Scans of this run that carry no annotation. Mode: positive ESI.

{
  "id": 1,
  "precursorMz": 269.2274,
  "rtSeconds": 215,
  "masses": [119.082, 133.097, 145.104, 173.135, 211.147, 213.156, 223.204, 226.150, 227.117, 227.953, 233.224, 250.899, 251.195, 252.125, 254.207, 269.229],
  "heights": [14, 14, 14, 14, 7, 7, 7, 7, 7, 7, 7, 7, 7, 7, 7, 100]
}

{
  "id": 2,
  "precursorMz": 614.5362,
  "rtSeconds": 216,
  "masses": [263.245, 281.242, 281.251, 299.249, 299.257, 317.269, 597.496, 597.520, 614.535],
  "heights": [20, 27, 40, 27, 27, 100, 40, 40, 100]
}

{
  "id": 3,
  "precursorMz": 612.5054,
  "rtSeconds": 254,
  "masses": [595.474, 612.499, 612.506, 612.513],
  "heights": [12, 100, 91, 76]
}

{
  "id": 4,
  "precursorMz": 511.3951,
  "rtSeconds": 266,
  "masses": [59.062, 227.015, 410.177, 451.315, 453.340, 455.889, 467.232, 471.113, 476.233, 511.392, 511.401],
  "heights": [10, 5, 10, 5, 5, 5, 5, 5, 5, 91, 100]
}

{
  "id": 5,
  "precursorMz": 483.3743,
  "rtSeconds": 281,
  "masses": [199.121, 340.207, 348.742, 459.296, 466.351, 466.382, 474.853, 474.863, 475.371, 483.367, 483.373, 483.380],
  "heights": [5, 10, 5, 5, 5, 5, 13, 18, 5, 100, 84, 58]
}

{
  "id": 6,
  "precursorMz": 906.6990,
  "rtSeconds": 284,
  "masses": [367.256, 827.198, 844.723, 844.846, 845.027, 845.097, 846.519, 846.798, 906.694, 906.702],
  "heights": [5, 5, 5, 5, 5, 5, 5, 5, 100, 68]
}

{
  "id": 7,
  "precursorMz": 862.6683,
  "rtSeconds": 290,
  "masses": [178.118, 759.006, 783.296, 800.647, 800.883, 819.034, 862.664, 862.672, 862.680],
  "heights": [3, 3, 3, 3, 7, 7, 61, 71, 100]
}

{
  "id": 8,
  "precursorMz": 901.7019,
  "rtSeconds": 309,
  "masses": [437.764, 839.933, 901.701, 901.709],
  "heights": [4, 8, 100, 50]
}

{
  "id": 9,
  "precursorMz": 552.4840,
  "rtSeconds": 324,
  "masses": [535.446, 535.453, 535.469, 552.479, 552.489],
  "heights": [28, 19, 19, 96, 100]
}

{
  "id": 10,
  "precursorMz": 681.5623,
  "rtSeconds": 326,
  "masses": [681.462, 681.473, 681.484, 681.491, 681.499, 681.510, 681.524, 681.539, 681.550, 681.558, 681.569, 681.580, 681.591, 681.982, 681.993, 682.008, 682.015],
  "heights": [13, 25, 58, 100, 59, 42, 29, 54, 54, 91, 33, 37, 21, 17, 29, 25, 25]
}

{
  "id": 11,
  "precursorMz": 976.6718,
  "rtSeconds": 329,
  "masses": [391.271, 886.669, 893.941, 895.111, 914.811, 976.672, 976.681],
  "heights": [6, 6, 6, 6, 6, 100, 82]
}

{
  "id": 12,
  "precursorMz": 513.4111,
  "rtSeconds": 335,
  "masses": [392.743, 504.876, 513.404, 513.410],
  "heights": [9, 14, 100, 55]
}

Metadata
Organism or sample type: Homo sapiens
Preparation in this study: Plasma lipid extraction; UPLC (ACQUITY H-Class) coupled to TripleTOF 5600 mass spectrometer.
Material: plasma
Dataset: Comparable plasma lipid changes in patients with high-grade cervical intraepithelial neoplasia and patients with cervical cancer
